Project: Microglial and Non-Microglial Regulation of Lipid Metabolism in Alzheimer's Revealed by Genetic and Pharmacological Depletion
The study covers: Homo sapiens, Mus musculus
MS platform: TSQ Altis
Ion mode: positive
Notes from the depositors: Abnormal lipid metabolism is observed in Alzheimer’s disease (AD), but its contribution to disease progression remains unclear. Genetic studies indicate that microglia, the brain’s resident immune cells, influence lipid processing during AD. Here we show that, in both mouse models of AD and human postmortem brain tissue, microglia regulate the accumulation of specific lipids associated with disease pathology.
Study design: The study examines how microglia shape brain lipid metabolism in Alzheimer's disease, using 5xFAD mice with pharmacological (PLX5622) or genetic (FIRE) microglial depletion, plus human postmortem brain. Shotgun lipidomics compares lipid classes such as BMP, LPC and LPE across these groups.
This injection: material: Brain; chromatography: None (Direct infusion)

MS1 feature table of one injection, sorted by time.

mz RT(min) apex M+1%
688.7 6.74 2.7e5 -
943.1 6.74 2.1e5 -
676.9 6.75 1.8e5 -
699.0 6.75 1.6e5 -
756.9 6.77 2.8e5 -
705.6 6.77 2.7e5 -
677.2 6.77 2.2e5 -
985.9 6.77 2.1e5 -
965.8 6.77 1.9e5 -
969.8 6.77 1.2e5 -
828.9 6.78 2.4e5 -
887.9 6.78 2.2e5 -
618.6 6.78 2.1e5 -
633.6 6.78 1.9e5 -
620.9 6.79 2.4e5 -
674.9 6.79 2.3e5 -
677.8 6.79 2.2e5 -
906.1 6.81 2.7e5 -
644.9 6.81 2.6e5 -
973.8 6.81 2.6e5 -
608.6 6.81 2.4e5 -
914.2 6.81 2.2e5 -
603.9 6.81 2.2e5 -
668.9 6.81 2.2e5 -
716.7 6.81 2.2e5 -
749.8 6.81 2.1e5 -
872.9 6.81 1.9e5 -
647.1 6.82 2.7e5 -
761.9 6.82 2.4e5 -
604.8 6.83 2.4e5 -
602.9 6.83 2.2e5 -
988.2 6.85 2.3e5 -
900.9 6.85 1.6e5 -
602.2 6.86 2.8e5 -
662.9 6.86 2.4e5 -
688.4 6.86 2.4e5 -
611.4 6.86 2.2e5 -
676.3 6.86 2.2e5 -
698.1 6.87 2.9e5 -
729.2 6.87 2.3e5 -
891.1 6.89 2.5e5 -
719.9 6.89 2.1e5 -
975.9 6.89 1.6e5 -
704.0 6.90 2.4e5 -
706.0 6.90 2.3e5 -
950.0 6.90 1.8e5 -
715.3 6.91 2.2e5 -
622.9 6.91 2.0e5 -
617.5 6.93 2.1e5 -
636.1 6.94 2.4e5 -
